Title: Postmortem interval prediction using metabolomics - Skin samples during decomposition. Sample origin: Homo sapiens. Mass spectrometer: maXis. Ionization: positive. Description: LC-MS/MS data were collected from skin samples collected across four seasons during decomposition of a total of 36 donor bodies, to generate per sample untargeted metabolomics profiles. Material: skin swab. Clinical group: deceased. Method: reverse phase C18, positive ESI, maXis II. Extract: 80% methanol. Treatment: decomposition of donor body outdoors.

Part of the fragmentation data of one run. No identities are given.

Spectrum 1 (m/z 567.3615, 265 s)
[98.9851]=727
[109.1003]=137
[157.1186]=705
[173.1168]=536
[189.1108]=201
[193.1270]=126
[195.1350]=199
[211.1347]=430
[213.1400]=142
[239.1361]=235
[273.1872]=159
[277.2159]=154
[291.1987]=139
[293.2084]=721
[294.2089]=215
[295.2101]=153
[311.2211]=999
[312.2182]=221

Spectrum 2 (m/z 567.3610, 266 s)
[98.9840]=59
[157.1212]=35
[173.1173]=65
[189.1074]=31
[193.1254]=157
[211.1311]=999
[212.1386]=64
[213.1282]=29
[229.1438]=168
[230.1527]=28
[239.1414]=51
[275.1927]=29
[293.2088]=271
[294.2041]=67
[295.2172]=36
[311.2235]=192
[312.2249]=68
[329.2352]=35

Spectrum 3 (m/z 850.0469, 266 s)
[131.0866]=98
[169.0607]=76
[175.9901]=88
[199.1154]=86
[349.2025]=100
[357.2403]=94
[361.2042]=91
[469.9787]=78
[506.2526]=83
[563.9835]=142
[592.0402]=80
[675.9833]=256
[694.0156]=115
[807.5878]=80
[807.9503]=515
[807.9960]=999
[808.9635]=164
[850.0504]=459

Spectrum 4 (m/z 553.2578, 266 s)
[98.9851]=73
[149.0610]=999
[150.0609]=80
[175.0920]=91
[183.1104]=81
[199.1436]=75
[229.0497]=71
[300.1868]=107
[305.0932]=75
[313.1916]=75
[344.2396]=75
[492.3457]=72
[515.1885]=75
[551.2311]=74
[551.3254]=84
[551.3556]=76
[551.3840]=75
[553.2538]=96

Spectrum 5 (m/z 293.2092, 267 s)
[96.0360]=111
[111.0740]=164
[117.0737]=114
[122.1619]=94
[151.0735]=120
[152.0738]=122
[154.0845]=94
[159.1257]=104
[168.0658]=114
[178.1393]=138
[185.1547]=118
[187.1040]=100
[257.1875]=116
[259.2009]=100
[275.1845]=113
[275.2080]=225
[277.2112]=256
[293.2066]=999

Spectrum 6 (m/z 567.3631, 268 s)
[157.1217]=485
[177.1308]=176
[193.1251]=144
[211.0921]=107
[211.1299]=644
[213.1454]=276
[229.1266]=126
[229.1487]=163
[235.1743]=125
[275.1856]=257
[293.2070]=708
[294.2108]=129
[295.2280]=154
[311.1646]=138
[311.2209]=999
[312.2134]=185
[329.2351]=135
[565.3514]=261

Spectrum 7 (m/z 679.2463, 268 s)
[155.0611]=92
[181.0944]=95
[235.1414]=161
[293.2139]=91
[329.1999]=98
[337.1015]=999
[338.0960]=150
[349.1898]=226
[351.2077]=379
[352.1909]=103
[352.2182]=102
[364.9811]=108
[365.0688]=200
[365.1332]=989
[365.1862]=353
[366.1422]=313
[367.1689]=127
[367.2077]=117

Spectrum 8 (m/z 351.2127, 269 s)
[91.0505]=123
[95.0476]=88
[109.0694]=103
[111.0845]=102
[141.0723]=88
[151.0929]=115
[159.0837]=92
[169.1107]=97
[171.0856]=98
[185.0836]=88
[213.1566]=103
[219.1330]=130
[253.1348]=98
[261.0424]=98
[279.2318]=113
[289.1915]=130
[349.1723]=211
[351.2096]=999

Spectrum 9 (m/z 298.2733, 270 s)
[95.0892]=551
[97.0637]=668
[97.0915]=495
[122.0205]=542
[142.0913]=432
[151.1147]=605
[161.1355]=519
[163.0766]=999
[164.0666]=456
[185.1526]=542
[195.0847]=432
[198.1068]=542
[229.1662]=558
[239.1230]=558
[260.9014]=511
[263.1726]=511
[279.1931]=456
[281.1558]=542

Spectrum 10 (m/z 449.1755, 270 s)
[95.0579]=32
[98.0531]=35
[125.0966]=31
[142.1269]=33
[145.0267]=31
[189.1145]=57
[203.1218]=66
[227.1298]=90
[241.0995]=39
[245.1420]=51
[259.1572]=132
[286.1038]=32
[333.0995]=129
[334.0984]=46
[411.2434]=42
[429.2450]=70
[447.2535]=40
[449.1768]=999

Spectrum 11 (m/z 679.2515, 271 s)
[233.0764]=43
[243.1354]=56
[280.1258]=45
[327.1375]=47
[337.1025]=639
[338.1069]=102
[339.1068]=54
[351.2151]=192
[352.2189]=47
[353.2255]=59
[365.1316]=999
[366.1249]=168
[367.1427]=111
[368.2215]=52
[447.2433]=49
[485.2577]=48
[501.2826]=70
[597.9466]=90

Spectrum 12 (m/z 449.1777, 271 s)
[133.0702]=40
[194.0951]=41
[221.0259]=33
[242.0874]=35
[245.1299]=58
[261.1260]=47
[266.1452]=40
[268.1701]=32
[293.2183]=34
[294.2295]=35
[333.0869]=141
[334.0447]=36
[334.1132]=48
[400.2260]=37
[411.2449]=52
[413.1811]=40
[447.2149]=72
[449.1757]=999

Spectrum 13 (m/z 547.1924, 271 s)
[97.0734]=69
[127.0699]=92
[172.1349]=61
[193.0831]=70
[227.0849]=68
[227.1266]=71
[233.0695]=98
[234.0612]=60
[243.1572]=59
[288.1543]=69
[335.1869]=76
[337.0378]=100
[337.1063]=999
[338.0943]=196
[529.3380]=84
[544.3104]=62
[545.2290]=66
[545.2935]=75

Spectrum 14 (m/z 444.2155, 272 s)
[98.0991]=246
[130.0788]=156
[149.0628]=385
[159.1144]=156
[163.0807]=164
[180.0543]=221
[201.1202]=226
[231.1277]=173
[233.0218]=175
[233.0757]=999
[259.0962]=156
[267.1254]=209
[312.2362]=218
[351.1447]=224
[375.2411]=159
[414.1052]=215
[425.2486]=198
[427.1985]=289

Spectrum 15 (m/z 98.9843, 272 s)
[98.9335]=144
[98.9636]=157
[98.9855]=999

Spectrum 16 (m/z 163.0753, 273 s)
[105.0335]=221
[105.0657]=65
[106.0362]=118
[163.0777]=999

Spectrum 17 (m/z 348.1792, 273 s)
[91.0565]=311
[97.0694]=267
[109.1004]=206
[122.1008]=243
[127.1138]=226
[162.0327]=320
[173.0996]=194
[193.0326]=202
[203.0963]=267
[215.0206]=255
[230.1586]=283
[233.0755]=247
[247.1585]=247
[285.1815]=202
[314.2018]=222
[328.1414]=202
[331.1924]=291
[348.1775]=999

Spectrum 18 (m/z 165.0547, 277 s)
[121.0237]=150
[165.0533]=999

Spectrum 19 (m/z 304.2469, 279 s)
[89.0262]=83
[116.0713]=42
[137.1348]=57
[150.1139]=132
[151.1095]=54
[165.1292]=50
[189.0784]=52
[190.1135]=62
[198.1140]=55
[198.1830]=999
[199.1190]=66
[199.1900]=148
[273.0414]=40
[285.1642]=48
[287.1663]=55
[295.2222]=44
[302.2515]=47
[304.2435]=327

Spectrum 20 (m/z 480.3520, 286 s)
[198.1833]=999
[199.1868]=129
[233.0796]=34
[480.3539]=521

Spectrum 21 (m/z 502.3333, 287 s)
[143.1059]=276
[157.0978]=290
[167.1015]=304
[168.0709]=300
[181.0764]=323
[185.1210]=304
[208.1655]=314
[211.1394]=271
[217.1491]=314
[261.1055]=999
[263.1571]=304
[278.2373]=328
[280.2164]=285
[289.0702]=295
[293.1696]=328
[293.2159]=576
[295.1599]=266
[391.1881]=266

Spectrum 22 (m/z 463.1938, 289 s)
[149.0650]=41
[153.1342]=46
[217.1511]=48
[227.1300]=49
[233.0840]=50
[243.0714]=51
[256.1705]=62
[279.2122]=44
[298.1443]=40
[347.0680]=43
[347.1151]=58
[415.2642]=48
[419.1709]=51
[425.2535]=86
[432.2657]=61
[443.2574]=92
[461.2526]=72
[463.1946]=999

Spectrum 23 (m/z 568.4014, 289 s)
[161.1050]=216
[163.1120]=187
[186.0414]=204
[189.1106]=268
[198.1802]=999
[225.1655]=199
[241.1406]=285
[241.1716]=371
[242.1427]=288
[242.1754]=213
[261.1143]=369
[299.2089]=193
[329.1787]=271
[337.0840]=207
[338.1145]=193
[565.2928]=282
[565.3770]=239
[568.3975]=593

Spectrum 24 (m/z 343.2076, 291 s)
[86.0984]=22
[95.0882]=20
[105.0323]=211
[109.0680]=27
[111.0847]=23
[135.1364]=24
[156.1468]=27
[163.0741]=500
[164.0777]=57
[199.1921]=22
[250.2295]=25
[259.0870]=23
[261.1803]=20
[263.2044]=27
[291.2150]=24
[292.1967]=24
[307.1977]=23
[343.2083]=999

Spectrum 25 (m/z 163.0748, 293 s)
[105.0342]=528
[107.0511]=99
[163.0713]=999

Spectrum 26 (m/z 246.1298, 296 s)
[99.0742]=101
[109.1037]=124
[127.0840]=81
[145.0875]=77
[161.0597]=137
[171.1351]=340
[172.1353]=79
[173.1242]=77
[180.1128]=82
[183.0869]=97
[189.0428]=223
[201.1140]=82
[207.0517]=221
[208.0595]=74
[220.9984]=86
[225.0526]=85
[233.0761]=234
[246.1323]=999

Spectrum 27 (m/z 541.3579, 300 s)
[133.0852]=43
[158.0398]=28
[161.1354]=35
[171.0936]=49
[171.1363]=999
[172.1434]=243
[175.0900]=30
[177.0839]=35
[177.1110]=31
[178.1160]=31
[209.1193]=31
[213.1488]=37
[233.0794]=48
[241.1770]=28
[303.2121]=87
[347.2429]=27
[539.3431]=26
[541.3572]=131

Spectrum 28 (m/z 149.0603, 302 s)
[105.0343]=134
[149.0579]=999

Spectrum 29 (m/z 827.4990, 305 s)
[171.1395]=181
[214.1083]=112
[243.1233]=126
[263.0859]=101
[268.2688]=97
[295.2278]=129
[317.2394]=104
[323.1942]=100
[325.2047]=94
[369.1979]=95
[429.2180]=97
[448.2306]=95
[467.3047]=123
[497.2900]=98
[513.2544]=97
[824.5212]=178
[825.4437]=100
[827.4919]=999

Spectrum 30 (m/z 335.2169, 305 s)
[83.0138]=7
[95.0854]=9
[127.1157]=13
[128.9676]=8
[129.0762]=10
[149.0571]=14
[149.1355]=9
[150.0658]=18
[151.1091]=8
[225.1091]=22
[301.2208]=10
[316.2116]=15
[317.0796]=7
[317.2208]=12
[319.2118]=9
[333.1753]=13
[333.2028]=16
[335.2165]=999

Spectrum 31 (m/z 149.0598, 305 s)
[105.0328]=242
[149.0593]=999

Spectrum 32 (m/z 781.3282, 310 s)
[173.1058]=174
[183.1004]=142
[199.1745]=156
[257.0945]=154
[279.1851]=150
[319.1497]=136
[337.0948]=227
[393.2083]=140
[417.2474]=156
[437.1678]=158
[437.2017]=478
[438.2178]=199
[661.2863]=160
[693.9949]=320
[694.9981]=140
[721.3282]=332
[778.4478]=142
[781.3310]=999

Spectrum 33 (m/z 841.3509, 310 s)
[119.0885]=102
[167.0880]=135
[171.0276]=108
[200.0838]=125
[227.8150]=113
[249.1407]=102
[321.0683]=97
[481.2091]=108
[482.2937]=130
[512.3067]=103
[523.3553]=102
[527.2957]=100
[541.2281]=108
[603.3476]=98
[721.3074]=188
[781.3345]=435
[839.2377]=100
[841.3397]=999

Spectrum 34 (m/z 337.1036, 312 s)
[120.0808]=38
[134.1090]=45
[153.1166]=53
[161.1422]=49
[206.1632]=38
[217.1293]=42
[219.1320]=42
[225.0945]=44
[229.0904]=37
[233.0728]=37
[237.1092]=47
[238.1905]=55
[262.1449]=53
[274.1141]=36
[299.1527]=37
[335.1721]=74
[335.2196]=247
[337.1004]=999

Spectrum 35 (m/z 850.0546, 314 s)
[257.1570]=35
[259.1266]=40
[299.9364]=33
[431.9499]=43
[451.9493]=55
[543.9644]=31
[563.9143]=35
[563.9790]=33
[583.9744]=34
[655.9465]=45
[675.8904]=37
[675.9471]=69
[675.9870]=138
[676.9835]=32
[807.7841]=41
[808.0037]=999
[809.0005]=229
[850.0455]=268

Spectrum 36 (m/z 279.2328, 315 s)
[93.0725]=124
[95.0913]=113
[98.9852]=189
[107.0845]=144
[108.0690]=135
[111.0683]=127
[113.0916]=111
[131.0796]=135
[151.1082]=120
[151.1527]=120
[161.0772]=127
[173.1223]=142
[177.1647]=149
[215.0304]=107
[231.1292]=111
[235.1706]=102
[243.1452]=158
[277.2097]=999

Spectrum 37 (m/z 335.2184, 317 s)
[99.0798]=19
[107.0853]=18
[108.0924]=15
[139.1115]=15
[145.0619]=19
[161.0591]=19
[165.0487]=16
[175.1531]=17
[202.1320]=15
[253.1707]=19
[285.1047]=18
[294.2477]=17
[301.2041]=16
[319.1905]=22
[319.2268]=37
[319.2559]=30
[333.2197]=17
[335.2173]=999

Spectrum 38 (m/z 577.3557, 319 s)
[247.1152]=83
[261.1062]=276
[277.2170]=103
[288.2539]=116
[305.1642]=81
[310.2525]=96
[335.1922]=100
[335.2221]=340
[336.2229]=94
[337.1033]=517
[341.2003]=80
[365.1348]=582
[558.3245]=81
[574.2758]=96
[574.3964]=999
[575.3256]=179
[575.3860]=529
[577.3494]=679

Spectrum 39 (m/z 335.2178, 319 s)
[123.0840]=22
[125.0953]=23
[135.1176]=20
[150.1148]=41
[188.1222]=23
[226.1673]=19
[226.2141]=188
[227.0230]=22
[227.2172]=690
[228.2186]=158
[261.1421]=19
[295.8297]=22
[299.2021]=20
[317.2089]=118
[318.2053]=56
[333.2303]=60
[333.2834]=214
[335.2171]=999

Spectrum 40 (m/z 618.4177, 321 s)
[177.1130]=32
[209.1230]=29
[217.1039]=64
[262.1363]=38
[306.2104]=31
[307.1855]=49
[307.2704]=39
[309.1657]=43
[311.9412]=31
[335.2194]=38
[351.2138]=49
[354.2562]=50
[376.1884]=36
[381.1278]=39
[382.1264]=31
[402.3157]=39
[563.3931]=29
[618.4200]=999

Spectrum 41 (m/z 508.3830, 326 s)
[89.0523]=24
[105.0154]=21
[105.0297]=21
[106.0260]=22
[149.0618]=46
[150.0606]=32
[163.0807]=33
[226.2155]=999
[227.1910]=49
[227.2160]=85
[269.1956]=22
[295.2141]=24
[335.0945]=23
[490.3669]=23
[508.3798]=442

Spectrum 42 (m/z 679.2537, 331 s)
[195.1041]=32
[243.0968]=30
[261.1085]=26
[261.2204]=26
[337.1044]=624
[338.1070]=115
[349.2426]=44
[363.1202]=40
[365.1356]=999
[365.1963]=34
[365.2447]=29
[366.1357]=271
[367.0901]=24
[367.1369]=81
[367.2059]=99
[367.2556]=35
[597.9275]=24
[677.4226]=30

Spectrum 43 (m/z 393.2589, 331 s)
[98.9782]=747
[104.0436]=524
[155.1092]=436
[171.1422]=921
[184.0609]=572
[222.1529]=475
[228.8925]=562
[245.0676]=999
[246.2390]=533
[252.1744]=427
[278.1360]=543
[294.2443]=465
[305.1439]=591
[327.1460]=427
[352.2914]=524
[374.1682]=485
[391.2423]=446
[391.3414]=553

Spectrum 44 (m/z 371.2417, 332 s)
[83.0827]=64
[97.0867]=58
[101.0756]=65
[125.0828]=59
[125.1005]=90
[126.1105]=62
[127.1097]=82
[135.0792]=50
[139.0777]=51
[142.1204]=57
[187.1328]=49
[189.1049]=97
[227.1325]=146
[243.2174]=53
[280.2626]=48
[283.0268]=47
[339.1849]=61
[371.2377]=999

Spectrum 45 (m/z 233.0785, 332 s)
[83.0639]=39
[116.0687]=38
[119.0849]=36
[123.0735]=46
[133.1013]=44
[137.1404]=47
[167.1500]=34
[173.1321]=31
[217.1843]=58
[217.2045]=64
[233.0776]=999

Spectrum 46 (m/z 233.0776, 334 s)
[119.0815]=51
[135.1120]=74
[153.1444]=78
[163.1443]=48
[165.9623]=69
[191.1696]=57
[214.9946]=57
[233.0775]=999

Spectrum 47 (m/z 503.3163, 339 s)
[101.0312]=18
[105.0269]=22
[117.0931]=37
[123.0839]=14
[162.8355]=16
[163.0723]=121
[164.0809]=19
[177.1173]=18
[183.0947]=16
[199.1708]=18
[200.1266]=14
[200.1770]=16
[233.0831]=16
[262.1142]=14
[451.3412]=15
[457.2537]=16
[500.3589]=20
[503.3182]=999

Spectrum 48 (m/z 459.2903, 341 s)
[125.0595]=161
[149.0616]=156
[171.1268]=195
[180.0146]=159
[203.0950]=173
[205.0946]=203
[209.1355]=153
[223.1224]=231
[249.1520]=150
[288.2210]=147
[294.2064]=145
[300.1551]=150
[315.2161]=156
[328.2213]=209
[403.1410]=150
[438.3798]=150
[457.1797]=253
[459.2870]=999

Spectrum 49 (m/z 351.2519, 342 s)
[98.0990]=270
[151.1105]=407
[171.1174]=274
[177.1256]=379
[178.1318]=341
[191.1149]=322
[201.1247]=279
[233.1831]=308
[241.1812]=322
[247.0775]=322
[249.1054]=270
[261.1834]=312
[261.2152]=407
[262.2234]=279
[277.2170]=999
[307.2041]=279
[315.1959]=265
[349.2405]=322

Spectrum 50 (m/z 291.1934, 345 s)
[125.0951]=42
[141.0767]=51
[159.0853]=101
[174.1297]=47
[178.1263]=72
[180.0952]=40
[219.1720]=213
[223.1338]=55
[229.1922]=49
[231.0339]=51
[231.1427]=51
[235.1575]=50
[246.1095]=37
[259.1953]=44
[275.1967]=274
[289.2234]=70
[289.2919]=52
[291.1904]=999

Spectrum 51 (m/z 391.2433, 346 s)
[97.0982]=96
[126.0258]=116
[163.0782]=116
[167.0457]=78
[173.0966]=73
[207.0581]=82
[245.2299]=116
[249.2179]=100
[263.2188]=126
[263.2379]=219
[275.0208]=73
[352.1859]=84
[355.2874]=107
[371.2825]=88
[374.2203]=75
[385.1834]=88
[389.2307]=84
[391.2490]=999

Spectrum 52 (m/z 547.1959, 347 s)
[177.1107]=39
[209.1163]=37
[233.0532]=71
[233.0782]=109
[243.1147]=53
[255.1635]=43
[262.1191]=38
[277.2131]=47
[322.1598]=40
[327.1901]=43
[337.0435]=119
[337.1060]=999
[338.1026]=182
[481.1262]=45
[544.4313]=43
[545.1840]=42
[545.3216]=57
[545.3745]=57

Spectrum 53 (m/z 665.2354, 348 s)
[151.0993]=80
[227.2037]=99
[319.1451]=64
[337.1066]=618
[338.1096]=167
[351.1217]=999
[351.2195]=56
[367.1762]=61
[377.1844]=67
[393.2083]=65
[429.2589]=57
[449.2278]=57
[572.9369]=84
[661.4048]=65
[662.3880]=69
[663.0280]=121
[663.2831]=93
[663.4164]=164

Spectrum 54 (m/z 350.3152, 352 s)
[95.0602]=179
[112.0856]=225
[113.9912]=34
[135.0804]=31
[136.0762]=66
[151.0836]=37
[152.1069]=46
[164.9564]=45
[217.1128]=33
[255.1860]=31
[277.2269]=35
[285.0855]=32
[291.1800]=43
[292.1963]=57
[305.1635]=38
[333.2100]=51
[348.1656]=44
[350.3103]=999

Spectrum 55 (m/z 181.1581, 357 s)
[119.0811]=115
[163.1508]=404
[181.1562]=999

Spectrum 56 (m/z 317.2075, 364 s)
[95.0373]=5
[97.1066]=5
[105.0322]=13
[106.0875]=7
[149.0605]=152
[150.0674]=28
[151.0681]=5
[179.1491]=7
[180.1564]=5
[199.0293]=6
[239.0957]=6
[254.2468]=6
[278.2210]=5
[301.1966]=5
[317.2068]=999

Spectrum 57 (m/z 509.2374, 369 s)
[105.0277]=539
[121.0659]=190
[133.0939]=300
[160.9884]=354
[163.0499]=193
[163.0787]=999
[165.1047]=227
[166.0998]=196
[191.1086]=216
[198.1484]=196
[199.1696]=651
[212.2157]=204
[227.1942]=302
[362.1079]=553
[399.1195]=455
[489.3296]=288
[490.2646]=190
[503.1323]=481

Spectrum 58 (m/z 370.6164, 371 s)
[91.0451]=179
[93.0649]=172
[105.0329]=497
[131.0946]=136
[157.1319]=195
[163.0748]=999
[165.1286]=115
[179.1852]=143
[197.1893]=149
[229.1091]=125
[229.1889]=179
[262.2151]=118
[286.9988]=141
[293.0387]=123
[293.1918]=120
[311.0696]=125
[317.0195]=149
[324.3281]=210

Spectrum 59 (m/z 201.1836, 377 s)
[81.0716]=123
[89.0618]=104
[101.0592]=204
[103.0772]=315
[117.0890]=98
[118.0973]=80
[183.1419]=98
[183.1825]=125
[201.1807]=999

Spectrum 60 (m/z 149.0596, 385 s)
[105.0338]=452
[149.0578]=999

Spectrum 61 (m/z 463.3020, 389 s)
[97.0678]=39
[105.0244]=49
[163.0537]=30
[171.1038]=33
[187.1826]=34
[199.1405]=34
[227.2056]=180
[232.1592]=33
[250.1363]=30
[265.1307]=30
[281.1477]=44
[317.2111]=106
[337.1640]=33
[377.2371]=31
[404.9049]=37
[461.2889]=46
[461.3244]=31
[463.2998]=999

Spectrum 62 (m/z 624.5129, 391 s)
[89.0642]=89
[98.9838]=747
[133.0873]=154
[177.1133]=71
[199.1646]=122
[211.1057]=382
[213.1537]=74
[227.1967]=184
[295.2268]=78
[323.1681]=82
[323.2389]=999
[324.2003]=77
[324.2377]=246
[325.2346]=368
[337.1115]=91
[622.0059]=145
[622.0314]=149
[622.3599]=104

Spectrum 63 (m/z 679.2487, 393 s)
[147.1125]=22
[243.0996]=32
[251.1248]=31
[293.2130]=28
[337.0171]=33
[337.1015]=398
[338.1034]=135
[363.1662]=24
[365.1340]=999
[366.0892]=35
[366.1381]=226
[367.1359]=23
[382.2698]=32
[676.3727]=25
[677.3369]=24
[677.3925]=37
[677.4472]=71
[677.4841]=47

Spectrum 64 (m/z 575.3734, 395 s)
[149.0588]=88
[163.0536]=53
[163.0786]=169
[221.1197]=63
[233.0735]=45
[261.1042]=121
[323.2378]=43
[337.1058]=353
[338.1149]=51
[365.1310]=549
[366.1425]=81
[375.1956]=74
[385.2641]=54
[572.4191]=43
[573.1622]=55
[573.1898]=53
[573.3741]=58
[575.3783]=999

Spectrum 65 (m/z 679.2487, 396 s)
[337.0447]=42
[337.1043]=480
[338.1018]=67
[339.1089]=29
[349.1992]=21
[365.1348]=999
[366.1376]=198
[677.3615]=35
[677.4432]=89

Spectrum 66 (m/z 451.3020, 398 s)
[169.0477]=149
[171.0602]=177
[183.0636]=117
[191.0743]=105
[193.0797]=112
[207.1004]=999
[231.1681]=110
[256.2337]=112
[263.2423]=150
[305.2201]=130
[401.2648]=200
[406.2700]=114
[419.2825]=245
[420.2918]=157
[433.2653]=245
[433.2948]=493
[435.3209]=105
[451.3045]=538

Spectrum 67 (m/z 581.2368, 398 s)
[149.0572]=66
[163.0735]=45
[209.1261]=40
[211.0540]=41
[223.1275]=49
[261.1074]=96
[262.1131]=48
[267.1634]=51
[361.1270]=261
[362.1086]=53
[459.1571]=80
[459.1948]=63
[460.2206]=98
[465.2752]=61
[578.3102]=52
[578.3718]=44
[579.3248]=60
[581.2320]=999

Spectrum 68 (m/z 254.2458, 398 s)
[83.0838]=219
[97.0688]=223
[97.0962]=181
[114.0880]=177
[142.1232]=236
[149.1264]=194
[163.0693]=207
[179.1436]=164
[198.1668]=211
[219.1862]=333
[235.1482]=181
[235.1831]=185
[235.2460]=152
[237.1909]=278
[237.2180]=325
[247.0706]=190
[252.1857]=139
[254.2448]=999

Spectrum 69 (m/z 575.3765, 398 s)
[163.0716]=139
[164.0840]=61
[207.1390]=56
[233.0858]=62
[241.1403]=59
[261.1033]=114
[279.2234]=65
[284.1412]=52
[321.1677]=54
[337.1022]=201
[365.0829]=53
[365.1348]=464
[366.1349]=134
[572.3768]=68
[573.1804]=89
[573.3238]=48
[573.3912]=60
[575.3746]=999

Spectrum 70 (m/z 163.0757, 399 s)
[105.0353]=454
[105.9907]=35
[106.0426]=53
[122.0995]=43
[163.0731]=999

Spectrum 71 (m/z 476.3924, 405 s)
[97.0416]=57
[137.1142]=45
[165.0582]=43
[214.0311]=40
[219.0118]=35
[227.2003]=54
[230.1992]=42
[233.0661]=49
[269.1899]=47
[282.2784]=999
[283.2744]=273
[284.2602]=39
[284.2829]=43
[291.1741]=36
[333.2083]=52
[352.1166]=38
[474.3643]=52
[476.3869]=524

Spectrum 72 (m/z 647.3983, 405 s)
[96.0903]=108
[109.0994]=113
[225.1875]=99
[257.0724]=96
[261.1836]=110
[277.2166]=175
[279.2256]=99
[307.2636]=104
[321.2395]=158
[325.1955]=129
[420.2453]=104
[445.1967]=145
[461.0817]=127
[627.4305]=139
[628.4540]=102
[644.3821]=123
[645.4104]=562
[647.3959]=999

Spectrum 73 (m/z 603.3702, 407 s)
[119.0950]=36
[143.0832]=33
[201.0575]=33
[211.1088]=40
[227.1865]=34
[235.0352]=32
[277.2038]=36
[279.2162]=35
[283.0346]=64
[290.1661]=37
[296.2186]=32
[320.2222]=44
[367.1777]=35
[385.0959]=32
[392.1933]=41
[579.6901]=47
[601.3771]=100
[603.3690]=999

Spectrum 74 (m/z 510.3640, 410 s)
[137.1318]=40
[177.1281]=36
[203.1810]=43
[216.1506]=36
[227.1541]=97
[227.1992]=999
[228.2048]=171
[234.0703]=30
[244.2336]=34
[247.0879]=31
[255.1920]=30
[261.0848]=32
[295.2278]=40
[311.2415]=42
[339.2490]=32
[466.3623]=34
[508.3857]=38
[510.3638]=456
